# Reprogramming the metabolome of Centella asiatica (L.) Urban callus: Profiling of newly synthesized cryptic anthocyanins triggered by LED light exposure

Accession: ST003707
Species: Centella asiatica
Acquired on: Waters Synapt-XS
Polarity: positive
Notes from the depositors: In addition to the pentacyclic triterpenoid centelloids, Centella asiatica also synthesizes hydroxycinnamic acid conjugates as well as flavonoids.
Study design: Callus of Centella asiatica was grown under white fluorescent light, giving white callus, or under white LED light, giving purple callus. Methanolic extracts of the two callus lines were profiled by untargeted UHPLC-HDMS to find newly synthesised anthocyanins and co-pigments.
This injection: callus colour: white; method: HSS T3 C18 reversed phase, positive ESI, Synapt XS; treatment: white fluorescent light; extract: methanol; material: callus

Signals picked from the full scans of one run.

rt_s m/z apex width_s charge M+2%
58 302.150 2.0e2 2 - -
58 614.251 1.9e2 1 - -
58 217.141 5.8e2 1 - -
58 320.175 4.6e2 1 - -
58 282.145 4.3e2 2 - -
58 159.080 4.0e2 1 - -
58 173.109 4.0e2 1 - -
58 244.153 3.9e2 1 - -
58 441.153 3.8e2 2 - -
58 391.183 3.5e2 1 - -
58 513.172 3.4e2 2 - -
58 456.200 3.3e2 2 - -
58 247.153 3.2e2 2 - -
58 345.217 3.1e2 2 - -
58 263.146 2.8e2 2 - -
58 256.154 2.8e2 2 - -
58 455.186 2.6e2 2 - -
58 337.120 2.4e2 2 - -
58 302.136 2.2e2 1 - -
58 614.227 1.9e2 1 - -
58 332.165 6.3e2 2 - -
58 249.082 5.3e2 1 - -
58 345.203 4.5e2 2 - -
58 416.251 4.2e2 1 - -
58 436.179 4.2e2 2 - -
58 351.101 4.1e2 3 - -
58 307.055 3.7e2 2 - -
58 231.122 3.6e2 2 - -
58 343.210 3.6e2 2 - -
58 343.193 3.3e2 2 - -
58 246.167 3.3e2 2 - -
58 304.142 3.3e2 1 - -
58 189.143 3.1e2 2 - -
58 318.161 2.8e2 2 - -
58 402.142 2.8e2 1 - -
58 269.138 2.6e2 1 - -
58 665.194 2.5e2 1 - -
58 300.157 2.4e2 2 - -
58 332.595 2.4e2 2 - -
58 472.249 2.2e2 2 - -
58 665.169 2.0e2 1 - -
58 401.218 1.9e2 1 - -
59 231.071 6.7e2 1 - -
59 224.151 5.7e2 1 - -
59 546.252 4.8e2 1 - -
59 430.234 4.5e2 2 - -
59 467.123 4.4e2 2 - -
59 162.128 3.8e2 2 - -
59 351.093 3.5e2 2 - -
59 192.050 3.4e2 2 - -
59 220.135 3.3e2 2 - -
59 364.096 3.1e2 2 - -
59 222.081 2.7e2 1 - -
59 328.151 2.5e2 3 - -
59 201.069 2.4e2 1 - -
59 245.136 2.3e2 2 - -
59 271.101 2.3e2 3 - -
59 300.146 2.1e2 3 - -
59 374.216 2.0e2 2 - -
59 346.076 3.8e2 1 - -
59 243.013 3.7e2 2 - -
59 314.150 3.1e2 2 - -
59 280.163 2.0e2 2 - -
59 241.179 2.1e2 1 - -
59 321.086 2.4e2 2 - -
59 307.139 2.1e2 2 - -
60 154.064 4.3e2 2 - -
60 194.062 2.2e2 3 - -
60 279.117 6.4e2 4 1 -
60 899.323 2.5e2 2 - -
60 599.104 2.3e2 1 - -
60 476.208 2.3e2 2 - -
60 235.113 2.2e2 4 - -
60 307.058 2.0e2 2 - -
61 212.027 3.7e2 3 - -
61 150.072 3.3e2 6 - -
61 438.013 3.2e2 2 - -
61 599.120 3.0e2 4 - -
61 525.216 2.8e2 3 2 -
61 915.297 2.8e2 2 - -
61 260.080 2.6e2 1 - -
61 205.141 2.5e2 2 - -
61 423.044 2.1e2 1 - -
61 289.123 1.9e2 3 - -
61 148.074 6.2e2 6 - -
61 256.067 4.8e2 3 - -
61 408.069 3.1e2 2 - -
61 159.091 2.9e2 4 - -
61 189.152 2.1e2 4 - -
61 588.123 1.9e2 3 - -
61 348.090 1.9e2 2 - -
61 176.120 5.5e2 4 - -
61 216.117 5.2e2 3 - -
61 409.066 4.2e2 2 - -
61 595.141 3.7e2 3 - -
61 696.294 2.4e2 4 2 -
62 707.288 6.6e2 5 1 -
62 723.261 4.9e2 3 - -
62 559.175 2.6e2 3 - -
62 615.092 2.5e2 4 - -
62 611.120 5.0e2 3 - -
62 533.205 5.5e2 5 2 -
62 558.172 3.8e2 4 - -
62 573.151 3.5e2 5 - -
62 525.231 2.7e2 3 - -
62 362.631 2.1e2 3 - -
63 524.245 6.5e2 9 - -
63 165.070 2.6e2 3 - -
63 302.064 2.4e2 4 - -
63 476.216 2.3e2 3 - -
63 383.605 2.3e2 3 - -
63 395.100 2.1e2 3 - -
63 263.037 1.9e2 2 - -
63 176.135 4.6e2 10 - -
63 723.272 3.9e2 1 - -
63 458.152 2.9e2 4 2 -
63 268.971 2.8e2 4 - -
63 150.077 2.4e2 1 - -
63 289.120 2.2e2 4 - -
63 232.546 2.1e2 2 - -
63 261.061 2.0e2 3 - -
63 271.098 2.3e2 2 - -
63 595.138 3.2e2 1 1 -
63 190.087 2.7e2 4 - -
63 573.161 2.4e2 1 - -
63 409.057 2.5e2 2 - -
63 271.103 2.2e2 2 - -
64 176.117 3.2e2 3 - -
64 395.109 2.0e2 3 - -
64 190.091 3.1e2 2 - -
64 915.285 3.0e2 2 1 -
64 395.094 1.9e2 2 - -
64 287.079 6.8e2 6 - -
64 219.048 4.0e2 3 - -
64 573.140 3.0e2 3 - -
64 354.141 2.9e2 1 - -
64 704.291 2.8e2 2 - -
64 462.238 2.0e2 2 - -
64 543.190 4.1e2 2 - -
64 525.223 2.6e2 4 2 -
64 704.283 2.1e2 6 - -
64 203.582 2.0e2 2 - -
65 432.212 5.4e2 12 - -
65 461.254 2.4e2 4 - -
65 158.096 3.7e2 5 - -
65 524.236 3.6e2 2 - -
66 219.046 4.3e2 3 - -
66 446.229 2.5e2 7 - -
66 247.188 2.2e2 16 - -
66 176.123 3.5e2 3 - -
67 524.256 3.0e2 1 - -
67 280.127 2.1e2 2 - -
67 203.072 3.4e2 15 - -
67 189.152 2.4e2 3 - -
67 263.041 2.2e2 4 - -
67 533.202 4.6e2 4 1 -
67 543.191 4.4e2 2 - -
67 277.130 3.7e2 3 - -
67 544.187 2.1e2 3 - -
68 490.218 4.0e2 3 - -
68 277.125 3.4e2 5 - -
68 462.228 1.9e2 3 - -
68 164.089 4.0e2 14 - -
68 525.212 3.0e2 2 1 78
68 241.176 2.6e2 9 - -
68 490.221 4.0e2 3 - -
69 362.131 5.6e2 3 2 -
69 354.136 3.9e2 4 1 -
69 286.123 3.6e2 5 - -
69 271.099 2.2e2 5 - -
69 211.571 2.2e2 7 - -
69 176.117 2.2e2 2 - -
69 261.064 2.0e2 1 - -
69 219.048 5.4e2 3 - -
69 308.118 4.7e2 5 - -
69 286.118 4.3e2 5 - -
69 287.081 3.6e2 2 - -
69 527.208 3.0e2 7 - -
69 229.176 2.8e2 2 - -
69 180.104 2.3e2 13 - -
69 354.143 4.1e2 2 2 -
69 280.119 2.4e2 2 - -
69 289.080 2.1e2 4 - -
69 289.127 2.0e2 3 - -
70 367.150 2.4e2 4 - -
70 446.225 2.3e2 12 - -
70 707.284 2.8e2 4 - -
70 707.306 2.1e2 3 - -
70 543.183 6.3e2 9 - -
70 158.103 3.5e2 2 - -
70 280.125 2.5e2 2 - -
70 273.108 2.0e2 1 - -
71 490.226 3.9e2 7 - -
71 289.118 2.0e2 4 - -
71 224.099 2.0e2 3 - -
71 148.057 6.2e2 7 - -
71 525.224 2.2e2 3 2 -
72 287.075 2.4e2 3 - -
72 176.121 2.2e2 4 - -
72 281.095 2.8e2 8 - -
